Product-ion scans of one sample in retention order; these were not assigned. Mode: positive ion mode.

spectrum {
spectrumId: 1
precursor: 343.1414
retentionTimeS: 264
(105.031, 46)
(106.037, 13)
(135.087, 6)
(155.105, 8)
(163.074, 100)
(164.077, 14)
(193.118, 5)
(193.158, 6)
(211.131, 19)
(273.180, 8)
}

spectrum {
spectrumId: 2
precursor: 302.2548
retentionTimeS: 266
(113.058, 5)
(183.172, 8)
(201.200, 5)
(236.236, 15)
(237.238, 8)
(248.233, 6)
(249.224, 5)
(266.247, 100)
(267.249, 20)
(284.256, 9)
}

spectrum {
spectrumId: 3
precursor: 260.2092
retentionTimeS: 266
(88.074, 10)
(106.084, 100)
(107.090, 21)
(149.094, 11)
(155.141, 11)
(180.946, 11)
(199.171, 46)
(204.855, 10)
(225.101, 12)
(242.216, 11)
}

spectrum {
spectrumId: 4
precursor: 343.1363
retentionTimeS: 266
(105.032, 54)
(123.036, 5)
(139.084, 6)
(143.106, 5)
(163.074, 100)
(164.077, 28)
(245.121, 5)
(252.150, 5)
(305.241, 5)
(325.145, 6)
}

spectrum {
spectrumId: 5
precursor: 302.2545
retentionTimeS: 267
(109.100, 12)
(113.058, 15)
(181.119, 8)
(183.170, 11)
(236.233, 17)
(237.241, 9)
(249.217, 10)
(266.244, 100)
(267.195, 7)
(267.249, 11)
}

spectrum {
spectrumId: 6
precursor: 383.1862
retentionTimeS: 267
(109.026, 61)
(141.162, 55)
(291.191, 75)
(331.213, 100)
(363.249, 70)
(365.233, 89)
(366.185, 57)
(367.191, 70)
(374.158, 61)
(381.227, 66)
}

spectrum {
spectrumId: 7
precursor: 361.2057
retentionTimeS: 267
(105.032, 44)
(106.033, 5)
(143.105, 15)
(163.074, 100)
(164.078, 28)
(232.068, 4)
(269.133, 4)
(271.160, 4)
(280.144, 4)
(326.290, 5)
}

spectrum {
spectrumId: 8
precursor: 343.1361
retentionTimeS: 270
(105.032, 43)
(162.869, 6)
(163.074, 100)
(164.078, 22)
(207.118, 5)
(217.066, 8)
(229.221, 6)
(251.194, 5)
(264.108, 5)
(325.205, 8)
}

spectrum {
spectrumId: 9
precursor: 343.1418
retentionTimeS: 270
(105.032, 44)
(129.054, 5)
(163.074, 100)
(164.077, 13)
(209.124, 5)
(221.112, 5)
(228.120, 6)
(242.170, 5)
(300.294, 5)
(326.150, 7)
}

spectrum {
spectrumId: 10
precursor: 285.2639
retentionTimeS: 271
(103.077, 10)
(107.086, 16)
(183.171, 10)
(229.203, 10)
(240.230, 100)
(241.235, 16)
(243.231, 12)
(245.187, 16)
(264.153, 10)
(277.220, 10)
}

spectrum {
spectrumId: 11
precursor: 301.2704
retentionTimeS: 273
(113.058, 17)
(133.085, 5)
(143.099, 5)
(155.106, 7)
(203.092, 6)
(213.054, 5)
(240.230, 100)
(241.234, 27)
(254.239, 6)
(265.171, 8)
}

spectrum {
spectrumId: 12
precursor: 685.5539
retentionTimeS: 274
(89.929, 7)
(131.087, 10)
(168.104, 7)
(168.140, 7)
(240.231, 100)
(241.233, 35)
(343.293, 65)
(344.296, 21)
(347.223, 7)
(365.275, 11)
}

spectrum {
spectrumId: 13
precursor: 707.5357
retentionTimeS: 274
(163.076, 7)
(343.291, 7)
(365.133, 100)
(365.278, 33)
(366.136, 18)
(366.283, 11)
(401.283, 5)
(455.118, 6)
(529.428, 6)
(673.376, 5)
}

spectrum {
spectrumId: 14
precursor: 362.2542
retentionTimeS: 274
(105.032, 36)
(106.037, 3)
(109.068, 3)
(163.074, 100)
(164.076, 31)
(207.161, 4)
(301.163, 4)
(307.276, 5)
(318.289, 3)
(343.149, 9)
}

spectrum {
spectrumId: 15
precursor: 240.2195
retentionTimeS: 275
(91.054, 33)
(97.988, 17)
(105.032, 100)
(105.069, 17)
(137.061, 17)
(139.105, 19)
(163.074, 91)
(183.176, 36)
(209.056, 20)
(220.141, 33)
}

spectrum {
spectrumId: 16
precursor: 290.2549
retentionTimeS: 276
(106.087, 5)
(117.066, 3)
(209.143, 3)
(236.237, 3)
(254.246, 21)
(255.253, 6)
(272.256, 23)
(273.257, 7)
(288.287, 100)
}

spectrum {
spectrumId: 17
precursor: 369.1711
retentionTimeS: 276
(93.067, 51)
(152.061, 47)
(171.118, 46)
(233.035, 44)
(249.150, 75)
(251.042, 66)
(274.177, 53)
(366.135, 54)
(367.140, 100)
(367.211, 56)
}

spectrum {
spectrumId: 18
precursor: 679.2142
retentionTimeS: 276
(133.101, 5)
(139.072, 5)
(161.095, 5)
(184.104, 5)
(337.105, 54)
(338.106, 14)
(339.111, 5)
(365.134, 100)
(366.136, 35)
(437.254, 6)
}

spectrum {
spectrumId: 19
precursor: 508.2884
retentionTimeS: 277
(101.058, 8)
(111.043, 21)
(201.111, 15)
(273.168, 88)
(274.171, 18)
(401.215, 89)
(402.219, 19)
(473.273, 100)
(474.275, 23)
(475.277, 9)
}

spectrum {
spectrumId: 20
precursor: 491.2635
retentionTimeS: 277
(101.058, 6)
(111.043, 14)
(129.053, 5)
(201.111, 20)
(273.169, 100)
(274.172, 11)
(401.216, 83)
(402.220, 14)
(473.273, 44)
(474.277, 11)
}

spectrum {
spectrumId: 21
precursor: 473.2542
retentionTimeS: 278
(101.058, 18)
(111.042, 30)
(112.044, 4)
(183.098, 7)
(201.110, 50)
(255.157, 17)
(273.166, 19)
(274.168, 4)
(401.215, 100)
(402.216, 19)
}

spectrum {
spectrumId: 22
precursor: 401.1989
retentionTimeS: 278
(101.057, 16)
(111.041, 24)
(129.053, 11)
(201.110, 100)
(202.115, 11)
(255.156, 14)
(258.071, 12)
(265.113, 12)
(273.164, 12)
(365.227, 10)
}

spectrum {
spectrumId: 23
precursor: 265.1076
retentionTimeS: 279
(129.020, 34)
(141.023, 27)
(147.031, 30)
(159.033, 35)
(167.001, 23)
(185.010, 37)
(203.021, 52)
(229.088, 100)
(249.152, 20)
(257.067, 81)
}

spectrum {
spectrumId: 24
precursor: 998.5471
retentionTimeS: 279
(129.052, 15)
(201.111, 53)
(273.168, 54)
(401.216, 26)
(473.271, 52)
(491.282, 41)
(508.308, 65)
(509.313, 23)
(513.265, 100)
(514.264, 20)
}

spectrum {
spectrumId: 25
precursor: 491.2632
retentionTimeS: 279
(101.059, 5)
(111.042, 14)
(201.110, 23)
(273.168, 100)
(274.173, 16)
(401.216, 90)
(402.219, 13)
(403.221, 4)
(473.272, 48)
(474.273, 14)
}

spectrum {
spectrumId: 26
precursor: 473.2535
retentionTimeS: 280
(111.044, 39)
(123.078, 18)
(201.111, 33)
(202.116, 23)
(253.141, 18)
(273.166, 39)
(401.217, 100)
(402.220, 31)
(439.277, 18)
(441.244, 18)
}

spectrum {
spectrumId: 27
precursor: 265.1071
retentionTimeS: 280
(109.101, 76)
(129.054, 86)
(159.113, 79)
(172.056, 90)
(173.160, 100)
(185.011, 79)
(197.107, 86)
(208.115, 83)
(211.065, 83)
(217.072, 83)
}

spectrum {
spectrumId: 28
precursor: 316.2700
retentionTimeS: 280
(101.060, 9)
(105.032, 51)
(128.059, 8)
(149.059, 100)
(150.062, 15)
(177.091, 20)
(261.168, 10)
(280.262, 52)
(281.263, 18)
(297.064, 9)
}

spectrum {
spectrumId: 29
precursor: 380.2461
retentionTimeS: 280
(111.042, 13)
(145.122, 18)
(163.131, 49)
(201.110, 100)
(202.111, 19)
(245.134, 33)
(255.156, 17)
(345.224, 14)
(346.222, 17)
(363.234, 16)
}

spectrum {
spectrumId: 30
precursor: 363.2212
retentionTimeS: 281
(101.060, 15)
(105.032, 40)
(106.036, 32)
(155.067, 17)
(163.074, 100)
(164.077, 50)
(165.082, 21)
(201.111, 38)
(245.132, 20)
(345.227, 18)
}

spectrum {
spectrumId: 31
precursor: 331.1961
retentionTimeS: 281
(97.100, 5)
(105.033, 32)
(109.097, 5)
(149.058, 100)
(150.060, 12)
(189.113, 9)
(279.194, 20)
(280.258, 9)
(295.221, 6)
(316.282, 15)
}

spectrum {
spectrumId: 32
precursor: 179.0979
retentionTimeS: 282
(105.032, 36)
(105.069, 12)
(122.037, 8)
(123.042, 100)
(124.048, 13)
(129.020, 10)
(146.080, 8)
(161.095, 57)
(162.097, 13)
(177.092, 11)
}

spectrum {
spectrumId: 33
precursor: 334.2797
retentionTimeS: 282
(105.033, 21)
(125.127, 7)
(149.058, 100)
(150.061, 32)
(280.266, 9)
(290.101, 6)
(295.069, 7)
(298.267, 17)
(316.281, 75)
(317.283, 19)
}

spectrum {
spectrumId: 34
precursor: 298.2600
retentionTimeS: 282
(105.029, 8)
(112.074, 8)
(145.096, 9)
(177.086, 12)
(250.250, 17)
(257.246, 8)
(258.247, 8)
(263.235, 10)
(280.262, 100)
(281.263, 29)
}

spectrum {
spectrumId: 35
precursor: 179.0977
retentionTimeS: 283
(91.050, 28)
(93.001, 24)
(102.042, 25)
(105.030, 40)
(117.068, 31)
(118.076, 42)
(123.042, 84)
(151.069, 26)
(161.096, 100)
(177.090, 50)
}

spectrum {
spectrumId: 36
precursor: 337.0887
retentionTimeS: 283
(105.032, 28)
(123.044, 6)
(177.089, 100)
(201.109, 9)
(241.116, 6)
(253.101, 6)
(276.093, 7)
(276.241, 6)
(293.092, 6)
(302.181, 6)
}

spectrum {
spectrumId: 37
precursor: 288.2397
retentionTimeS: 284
(106.085, 53)
(109.068, 55)
(123.083, 55)
(144.008, 49)
(151.113, 53)
(153.021, 57)
(161.100, 49)
(227.196, 67)
(228.199, 100)
(286.122, 57)
}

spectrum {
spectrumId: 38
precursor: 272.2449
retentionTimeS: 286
(121.100, 5)
(135.114, 4)
(183.171, 5)
(224.238, 19)
(236.237, 4)
(237.217, 4)
(254.246, 100)
(255.248, 21)
(256.254, 6)
(257.246, 5)
}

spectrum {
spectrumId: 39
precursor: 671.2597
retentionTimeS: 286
(105.031, 39)
(149.058, 45)
(163.073, 100)
(343.155, 40)
(353.222, 40)
(455.185, 36)
(650.314, 32)
(651.322, 45)
(668.336, 37)
(669.265, 37)
}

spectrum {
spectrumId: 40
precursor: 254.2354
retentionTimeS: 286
(105.030, 67)
(111.079, 72)
(136.115, 31)
(163.072, 100)
(175.094, 38)
(199.111, 29)
(231.112, 35)
(236.234, 79)
(246.861, 33)
(252.049, 29)
}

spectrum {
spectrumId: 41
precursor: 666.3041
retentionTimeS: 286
(111.042, 22)
(137.058, 7)
(155.069, 46)
(156.071, 11)
(173.077, 21)
(217.106, 11)
(365.131, 7)
(649.304, 100)
(650.312, 35)
(651.311, 15)
}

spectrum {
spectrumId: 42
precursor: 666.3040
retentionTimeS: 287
(111.044, 12)
(113.058, 9)
(155.069, 89)
(173.077, 15)
(217.104, 21)
(365.135, 16)
(366.132, 9)
(649.309, 100)
(650.308, 42)
(663.400, 8)
}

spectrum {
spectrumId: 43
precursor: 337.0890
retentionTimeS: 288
(125.094, 14)
(135.079, 14)
(165.092, 16)
(173.014, 13)
(177.094, 25)
(201.094, 16)
(203.140, 20)
(275.195, 15)
(283.174, 14)
(335.217, 100)
}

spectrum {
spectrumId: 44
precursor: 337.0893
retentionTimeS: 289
(179.110, 18)
(227.079, 15)
(279.054, 22)
(297.173, 16)
(316.283, 27)
(317.288, 16)
(334.293, 30)
(335.169, 18)
(335.217, 100)
(335.296, 40)
}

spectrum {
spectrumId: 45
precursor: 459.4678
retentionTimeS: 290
(109.065, 9)
(212.247, 8)
(230.245, 100)
(231.249, 24)
(238.113, 8)
(287.152, 8)
(293.218, 10)
(403.277, 10)
(415.235, 9)
(457.255, 9)
}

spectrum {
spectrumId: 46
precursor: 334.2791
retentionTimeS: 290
(105.033, 35)
(125.102, 7)
(149.058, 100)
(150.060, 25)
(223.065, 7)
(298.275, 10)
(316.281, 42)
(317.206, 8)
(317.284, 12)
(332.313, 12)
}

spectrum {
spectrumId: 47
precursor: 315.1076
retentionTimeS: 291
(105.032, 23)
(149.059, 100)
(150.061, 11)
(177.088, 16)
(184.131, 8)
(220.099, 8)
(277.214, 8)
(280.266, 16)
(298.272, 10)
(299.274, 15)
}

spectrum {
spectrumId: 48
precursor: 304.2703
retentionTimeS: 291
(107.084, 7)
(109.100, 7)
(238.249, 7)
(250.250, 9)
(251.236, 10)
(256.262, 10)
(268.261, 67)
(269.265, 11)
(286.273, 100)
(287.275, 31)
}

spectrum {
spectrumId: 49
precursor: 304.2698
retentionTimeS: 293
(122.081, 15)
(225.091, 10)
(238.255, 12)
(256.262, 40)
(257.265, 13)
(268.261, 87)
(269.269, 13)
(285.274, 13)
(286.270, 100)
(287.274, 24)
}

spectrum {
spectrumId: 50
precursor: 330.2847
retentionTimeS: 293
(98.983, 7)
(105.032, 15)
(149.057, 100)
(150.061, 11)
(176.989, 10)
(264.265, 10)
(293.209, 10)
(294.278, 54)
(295.281, 12)
(312.283, 11)
}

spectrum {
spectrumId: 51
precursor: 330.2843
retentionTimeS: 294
(105.032, 13)
(139.075, 6)
(149.058, 100)
(150.061, 15)
(185.120, 6)
(264.264, 8)
(275.191, 5)
(293.209, 5)
(294.278, 25)
(312.291, 9)
}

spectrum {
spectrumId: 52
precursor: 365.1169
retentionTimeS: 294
(113.101, 15)
(145.099, 14)
(197.152, 14)
(209.077, 14)
(243.100, 24)
(256.083, 16)
(258.094, 17)
(271.084, 14)
(296.286, 20)
(363.176, 100)
}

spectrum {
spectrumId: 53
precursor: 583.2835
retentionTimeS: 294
(121.068, 44)
(139.071, 54)
(227.088, 54)
(267.151, 93)
(331.187, 51)
(363.263, 56)
(385.238, 49)
(399.187, 49)
(453.279, 44)
(581.328, 100)
}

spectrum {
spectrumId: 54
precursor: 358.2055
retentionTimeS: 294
(105.032, 43)
(131.090, 4)
(163.073, 100)
(164.078, 5)
(297.204, 6)
(323.169, 4)
(341.196, 4)
(343.149, 13)
(344.159, 5)
(356.285, 8)
}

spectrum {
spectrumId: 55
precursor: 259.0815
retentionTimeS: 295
(131.085, 34)
(167.139, 45)
(176.108, 31)
(196.215, 34)
(201.128, 49)
(206.126, 31)
(217.088, 47)
(238.128, 31)
(257.132, 40)
(257.247, 100)
}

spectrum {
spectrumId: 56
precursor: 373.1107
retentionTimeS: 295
(146.989, 57)
(149.059, 100)
(168.004, 55)
(183.023, 81)
(198.097, 57)
(286.041, 57)
(299.052, 64)
(343.084, 53)
(355.207, 74)
(358.099, 75)
}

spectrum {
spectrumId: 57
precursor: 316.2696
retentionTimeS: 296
(105.032, 17)
(125.096, 12)
(149.058, 100)
(150.060, 12)
(177.088, 29)
(189.110, 12)
(280.262, 44)
(281.265, 14)
(298.272, 61)
(299.275, 10)
}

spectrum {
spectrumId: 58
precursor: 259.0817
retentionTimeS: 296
(113.059, 100)
(115.075, 83)
(123.085, 45)
(124.086, 41)
(205.120, 38)
(207.098, 38)
(211.201, 79)
(217.085, 64)
(243.077, 40)
(254.076, 41)
}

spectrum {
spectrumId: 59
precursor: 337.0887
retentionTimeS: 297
(152.068, 83)
(163.141, 86)
(207.135, 83)
(285.685, 86)
(305.147, 86)
(319.207, 93)
(323.219, 97)
(333.062, 90)
(334.186, 90)
(335.221, 100)
}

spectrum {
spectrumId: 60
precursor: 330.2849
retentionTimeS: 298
(105.032, 20)
(149.059, 100)
(171.099, 7)
(211.205, 9)
(262.250, 6)
(264.267, 10)
(294.277, 91)
(295.282, 20)
(296.281, 6)
(312.290, 8)
}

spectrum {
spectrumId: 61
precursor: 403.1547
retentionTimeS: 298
(105.032, 16)
(111.043, 18)
(129.053, 21)
(163.073, 19)
(183.101, 24)
(201.110, 100)
(281.135, 8)
(293.143, 11)
(329.156, 13)
(401.214, 39)
}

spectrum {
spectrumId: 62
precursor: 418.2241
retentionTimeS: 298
(101.056, 6)
(111.043, 12)
(129.053, 10)
(183.099, 7)
(201.110, 56)
(202.113, 5)
(257.097, 5)
(329.159, 17)
(401.216, 100)
(402.217, 28)
}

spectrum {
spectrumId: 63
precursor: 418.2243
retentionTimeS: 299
(101.058, 8)
(111.042, 22)
(171.136, 9)
(201.111, 40)
(217.081, 9)
(329.156, 19)
(383.201, 8)
(401.215, 100)
(402.215, 18)
(403.224, 9)
}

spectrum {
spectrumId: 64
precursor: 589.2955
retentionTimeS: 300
(213.110, 33)
(227.126, 75)
(228.127, 28)
(383.204, 59)
(401.216, 100)
(402.217, 35)
(415.230, 77)
(553.299, 71)
(571.310, 56)
(572.315, 26)
}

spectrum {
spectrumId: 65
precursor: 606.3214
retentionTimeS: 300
(171.100, 27)
(227.125, 63)
(365.133, 29)
(383.205, 39)
(401.217, 100)
(402.218, 27)
(415.230, 49)
(553.295, 59)
(571.310, 72)
(572.311, 40)
}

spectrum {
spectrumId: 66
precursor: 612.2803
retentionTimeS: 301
(125.096, 93)
(217.086, 90)
(303.181, 83)
(337.103, 90)
(361.144, 87)
(475.154, 87)
(577.318, 83)
(581.359, 93)
(585.511, 90)
(610.328, 100)
}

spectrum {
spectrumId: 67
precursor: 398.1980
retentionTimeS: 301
(102.102, 11)
(105.033, 45)
(125.094, 19)
(127.078, 12)
(177.089, 100)
(187.095, 16)
(241.169, 12)
(259.154, 15)
(363.178, 45)
(364.180, 16)
}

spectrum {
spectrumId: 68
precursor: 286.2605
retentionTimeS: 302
(238.252, 17)
(239.255, 6)
(250.250, 11)
(251.237, 3)
(268.262, 100)
(269.265, 41)
}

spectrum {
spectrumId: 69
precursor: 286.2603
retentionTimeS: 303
(238.250, 12)
(239.252, 4)
(250.250, 11)
(268.262, 100)
(269.266, 23)
(270.268, 6)
}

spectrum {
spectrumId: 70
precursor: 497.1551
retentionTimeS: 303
(195.103, 68)
(211.137, 71)
(275.099, 66)
(334.155, 68)
(352.671, 74)
(354.663, 68)
(477.276, 68)
(477.319, 84)
(494.284, 84)
(495.303, 100)
}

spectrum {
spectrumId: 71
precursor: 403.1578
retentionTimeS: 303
(145.067, 42)
(195.047, 39)
(210.099, 42)
(238.091, 39)
(289.701, 50)
(330.296, 48)
(337.110, 45)
(370.211, 41)
(401.168, 44)
(401.223, 100)
}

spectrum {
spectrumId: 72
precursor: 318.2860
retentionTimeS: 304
(95.085, 17)
(105.034, 26)
(149.059, 17)
(150.063, 20)
(163.074, 17)
(177.090, 28)
(282.278, 100)
(283.280, 32)
(300.289, 94)
(301.291, 25)
}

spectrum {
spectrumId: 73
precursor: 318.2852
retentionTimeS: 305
(105.031, 10)
(148.074, 9)
(149.059, 24)
(150.061, 9)
(177.090, 16)
(178.091, 9)
(265.249, 10)
(282.276, 42)
(300.288, 100)
(301.291, 13)
}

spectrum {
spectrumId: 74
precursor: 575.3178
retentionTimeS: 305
(227.126, 62)
(337.102, 45)
(369.226, 54)
(387.234, 100)
(388.240, 38)
(415.227, 84)
(416.237, 34)
(455.264, 31)
(557.331, 99)
(558.329, 40)
}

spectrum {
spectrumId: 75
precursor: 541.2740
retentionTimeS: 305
(105.032, 69)
(112.082, 89)
(193.098, 72)
(215.128, 100)
(231.169, 72)
(369.235, 78)
(409.083, 72)
(480.491, 89)
(491.375, 94)
(539.314, 94)
}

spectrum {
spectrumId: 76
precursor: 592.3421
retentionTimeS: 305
(125.094, 27)
(227.125, 36)
(369.227, 61)
(387.237, 79)
(388.239, 27)
(415.231, 85)
(539.319, 53)
(557.329, 100)
(558.331, 32)
(575.341, 33)
}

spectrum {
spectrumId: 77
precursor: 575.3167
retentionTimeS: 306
(227.126, 67)
(245.136, 36)
(337.103, 24)
(365.134, 26)
(369.226, 65)
(387.235, 100)
(388.240, 31)
(415.231, 56)
(539.318, 63)
(557.329, 69)
}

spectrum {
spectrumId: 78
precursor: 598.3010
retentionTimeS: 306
(163.076, 59)
(227.126, 54)
(302.181, 48)
(328.268, 48)
(338.106, 49)
(365.133, 92)
(395.197, 64)
(565.304, 64)
(595.346, 100)
(596.351, 92)
}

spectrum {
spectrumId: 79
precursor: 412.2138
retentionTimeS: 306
(105.031, 32)
(177.090, 100)
(178.096, 14)
(195.099, 11)
(201.109, 11)
(273.168, 21)
(282.104, 9)
(297.177, 9)
(377.235, 11)
(395.202, 11)
}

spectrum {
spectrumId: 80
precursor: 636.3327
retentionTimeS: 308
(111.042, 26)
(201.110, 100)
(273.168, 45)
(318.297, 24)
(401.215, 61)
(402.220, 23)
(473.274, 24)
(601.321, 94)
(602.327, 32)
(619.333, 33)
}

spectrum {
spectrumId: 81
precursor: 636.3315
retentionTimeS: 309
(101.057, 26)
(111.041, 45)
(129.054, 29)
(201.111, 95)
(202.113, 38)
(273.167, 35)
(401.216, 73)
(473.272, 26)
(601.320, 100)
(602.324, 54)
}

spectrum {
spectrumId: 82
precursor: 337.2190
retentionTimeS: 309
(92.058, 80)
(135.078, 77)
(149.094, 77)
(151.111, 77)
(160.042, 100)
(160.090, 93)
(166.977, 93)
(192.071, 77)
(326.387, 80)
(335.214, 87)
}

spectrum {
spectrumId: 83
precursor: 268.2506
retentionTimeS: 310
(98.973, 67)
(149.092, 67)
(169.050, 63)
(186.956, 58)
(196.057, 58)
(201.119, 63)
(230.100, 75)
(240.265, 100)
(245.093, 65)
(250.149, 65)
}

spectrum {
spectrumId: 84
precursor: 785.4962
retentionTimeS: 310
(119.083, 7)
(211.207, 6)
(268.261, 100)
(269.263, 29)
(371.325, 67)
(372.330, 11)
(415.211, 6)
(420.183, 6)
(423.196, 7)
(577.713, 10)
}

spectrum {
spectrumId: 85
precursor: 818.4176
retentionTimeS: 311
(111.042, 17)
(129.053, 9)
(183.100, 7)
(201.111, 44)
(273.169, 8)
(401.216, 81)
(402.219, 17)
(418.242, 62)
(419.244, 17)
(423.198, 100)
}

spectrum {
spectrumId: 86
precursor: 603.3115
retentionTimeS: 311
(125.095, 11)
(227.126, 56)
(365.130, 10)
(397.221, 60)
(415.230, 100)
(416.234, 26)
(567.314, 42)
(568.315, 15)
(585.325, 47)
(586.329, 12)
}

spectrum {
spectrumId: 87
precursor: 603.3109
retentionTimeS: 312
(227.127, 59)
(365.136, 37)
(366.139, 18)
(397.220, 37)
(398.222, 25)
(415.232, 100)
(567.315, 56)
(568.321, 25)
(585.326, 68)
(586.333, 29)
}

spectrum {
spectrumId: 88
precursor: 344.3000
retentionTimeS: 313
(105.032, 6)
(163.073, 14)
(225.219, 4)
(242.246, 3)
(278.282, 10)
(279.283, 3)
(291.265, 5)
(308.293, 100)
(309.296, 22)
(326.303, 11)
}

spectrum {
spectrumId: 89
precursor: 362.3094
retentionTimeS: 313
(105.032, 28)
(106.037, 9)
(111.043, 8)
(163.073, 100)
(164.077, 28)
(209.156, 5)
(326.303, 10)
(342.293, 11)
(344.314, 32)
(345.316, 7)
}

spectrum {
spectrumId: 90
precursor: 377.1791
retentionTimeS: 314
(105.032, 43)
(111.041, 10)
(123.041, 6)
(177.090, 100)
(178.092, 10)
(183.100, 12)
(191.178, 6)
(195.097, 6)
(201.111, 12)
(255.156, 11)
}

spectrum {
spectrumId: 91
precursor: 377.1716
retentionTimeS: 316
(105.031, 100)
(105.048, 39)
(121.102, 38)
(135.114, 52)
(177.091, 60)
(178.092, 62)
(191.178, 96)
(201.147, 77)
(213.110, 52)
(357.223, 65)
}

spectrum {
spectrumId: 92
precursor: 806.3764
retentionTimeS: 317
(105.032, 10)
(111.044, 5)
(169.101, 4)
(177.090, 27)
(273.169, 4)
(377.193, 6)
(395.203, 28)
(396.206, 10)
(412.230, 12)
(417.187, 100)
}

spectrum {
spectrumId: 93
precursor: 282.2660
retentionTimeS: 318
(97.104, 23)
(113.057, 21)
(213.133, 25)
(234.238, 20)
(248.244, 25)
(252.266, 100)
(253.268, 40)
(263.188, 21)
(264.267, 100)
(265.267, 62)
}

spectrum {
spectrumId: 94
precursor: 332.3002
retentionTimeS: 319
(95.083, 4)
(105.033, 26)
(149.058, 100)
(150.062, 21)
(173.116, 4)
(266.281, 5)
(296.292, 11)
(314.302, 12)
(315.306, 11)
(316.315, 6)
}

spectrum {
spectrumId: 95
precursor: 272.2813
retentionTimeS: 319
(105.071, 29)
(111.078, 27)
(163.144, 38)
(178.164, 26)
(197.010, 23)
(217.116, 23)
(229.073, 24)
(231.106, 24)
(257.249, 39)
(270.319, 100)
}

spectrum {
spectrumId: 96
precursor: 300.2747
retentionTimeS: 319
(109.099, 4)
(163.071, 4)
(177.087, 4)
(211.201, 4)
(245.224, 4)
(252.266, 13)
(264.268, 5)
(281.217, 4)
(282.277, 100)
(283.280, 27)
}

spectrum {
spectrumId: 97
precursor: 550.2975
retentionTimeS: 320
(111.043, 22)
(115.073, 40)
(273.167, 100)
(274.170, 15)
(315.178, 78)
(316.179, 15)
(401.215, 70)
(473.270, 29)
(515.284, 29)
(533.294, 18)
}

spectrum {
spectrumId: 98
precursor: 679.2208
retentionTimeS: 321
(105.033, 6)
(149.057, 14)
(334.097, 7)
(337.103, 59)
(338.106, 10)
(362.322, 21)
(363.323, 6)
(365.134, 100)
(366.138, 32)
(367.139, 4)
}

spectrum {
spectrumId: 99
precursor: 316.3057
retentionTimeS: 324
(105.032, 23)
(106.036, 4)
(149.059, 100)
(150.062, 12)
}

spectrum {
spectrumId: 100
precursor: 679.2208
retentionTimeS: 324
(149.059, 4)
(337.102, 49)
(338.106, 8)
(365.135, 100)
(366.139, 16)
(367.140, 5)
(381.135, 4)
(485.275, 3)
(597.439, 3)
}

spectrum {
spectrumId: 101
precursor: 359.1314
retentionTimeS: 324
(105.032, 65)
(106.035, 4)
(149.059, 75)
(150.062, 11)
(159.118, 3)
(163.074, 100)
(164.077, 20)
(321.239, 4)
(325.233, 4)
(357.105, 3)
}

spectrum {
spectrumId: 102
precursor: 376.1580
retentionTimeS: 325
(105.033, 31)
(106.036, 4)
(149.058, 100)
(150.062, 18)
(291.070, 3)
(291.111, 4)
(322.159, 3)
(333.203, 4)
(337.100, 7)
(354.237, 3)
}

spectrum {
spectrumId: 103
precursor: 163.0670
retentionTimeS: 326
(105.032, 100)
(105.069, 7)
(106.036, 5)
(121.969, 7)
(123.043, 8)
(135.039, 10)
(135.115, 9)
(138.031, 10)
(145.014, 9)
(161.090, 8)
}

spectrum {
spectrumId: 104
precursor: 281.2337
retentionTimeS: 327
(105.031, 32)
(129.072, 6)
(147.111, 9)
(149.059, 100)
(155.146, 7)
(221.186, 7)
(245.224, 15)
(246.224, 6)
(262.157, 6)
(267.162, 8)
}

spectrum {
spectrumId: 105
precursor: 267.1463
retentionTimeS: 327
(105.032, 59)
(105.067, 7)
(109.103, 7)
(149.058, 100)
(150.062, 20)
(189.090, 7)
(249.037, 9)
(252.241, 7)
(265.137, 7)
(265.176, 27)
}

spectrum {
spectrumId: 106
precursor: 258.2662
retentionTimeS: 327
(105.032, 76)
(113.057, 44)
(125.094, 28)
(143.106, 44)
(147.030, 31)
(163.071, 100)
(189.111, 57)
(217.085, 30)
(235.256, 30)
(240.267, 51)
}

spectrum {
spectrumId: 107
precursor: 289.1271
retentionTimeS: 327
(105.029, 80)
(114.063, 87)
(115.050, 70)
(130.999, 70)
(150.062, 70)
(155.037, 80)
(201.105, 73)
(201.167, 73)
(211.103, 100)
(269.098, 77)
}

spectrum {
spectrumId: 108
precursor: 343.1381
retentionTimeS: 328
(105.032, 61)
(106.041, 10)
(115.053, 6)
(147.079, 6)
(153.090, 6)
(163.074, 100)
(164.079, 23)
(193.114, 6)
(222.104, 6)
(329.180, 6)
}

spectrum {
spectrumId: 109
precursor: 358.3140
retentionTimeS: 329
(105.032, 36)
(163.074, 100)
(164.079, 7)
(239.237, 5)
(273.163, 5)
(321.233, 4)
(322.308, 16)
(324.318, 4)
(340.312, 4)
(341.321, 4)
}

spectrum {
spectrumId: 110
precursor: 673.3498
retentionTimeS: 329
(101.058, 24)
(111.043, 66)
(129.052, 29)
(149.058, 27)
(163.074, 24)
(164.076, 23)
(201.111, 38)
(273.167, 100)
(274.169, 32)
(601.322, 20)
}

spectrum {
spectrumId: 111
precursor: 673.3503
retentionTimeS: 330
(105.032, 16)
(111.042, 76)
(119.086, 20)
(129.054, 23)
(147.076, 20)
(149.093, 17)
(163.075, 36)
(201.110, 62)
(273.167, 100)
(343.147, 21)
}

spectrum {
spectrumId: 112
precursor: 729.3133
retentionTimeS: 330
(129.105, 51)
(143.110, 62)
(242.062, 51)
(293.218, 53)
(357.680, 53)
(365.673, 89)
(401.243, 74)
(411.243, 100)
(677.457, 55)
(727.391, 55)
}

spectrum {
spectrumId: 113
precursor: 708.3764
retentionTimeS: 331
(111.043, 43)
(201.109, 73)
(273.167, 100)
(365.134, 57)
(401.215, 65)
(473.270, 56)
(601.319, 67)
(673.379, 90)
(674.381, 55)
(691.390, 28)
}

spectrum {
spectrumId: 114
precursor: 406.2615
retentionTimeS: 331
(191.107, 15)
(201.145, 14)
(227.126, 18)
(228.129, 23)
(245.137, 30)
(246.148, 13)
(337.105, 20)
(365.135, 16)
(371.240, 100)
(372.244, 19)
}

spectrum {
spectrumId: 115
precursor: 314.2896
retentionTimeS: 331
(105.033, 25)
(133.099, 6)
(149.058, 100)
(150.060, 6)
(177.087, 8)
(277.214, 9)
(295.228, 7)
(296.224, 6)
(296.295, 21)
(297.295, 9)
}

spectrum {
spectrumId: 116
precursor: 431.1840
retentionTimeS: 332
(105.032, 32)
(194.121, 24)
(323.118, 27)
(335.173, 24)
(341.129, 100)
(342.129, 35)
(343.133, 34)
(360.145, 30)
(367.058, 25)
(413.320, 27)
}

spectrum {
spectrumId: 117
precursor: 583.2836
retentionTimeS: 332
(145.113, 43)
(181.061, 52)
(284.187, 100)
(285.185, 37)
(291.199, 35)
(499.204, 55)
(536.289, 37)
(543.250, 57)
(569.317, 35)
(581.328, 78)
}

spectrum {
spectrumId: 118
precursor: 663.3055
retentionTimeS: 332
(95.087, 67)
(105.028, 72)
(127.114, 80)
(185.128, 85)
(227.126, 80)
(229.121, 100)
(321.228, 70)
(338.115, 95)
(365.133, 72)
(625.358, 70)
}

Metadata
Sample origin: Homo sapiens
Instrument: maXis
Study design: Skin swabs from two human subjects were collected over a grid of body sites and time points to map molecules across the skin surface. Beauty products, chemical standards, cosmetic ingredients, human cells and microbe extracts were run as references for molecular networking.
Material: skin swab
Data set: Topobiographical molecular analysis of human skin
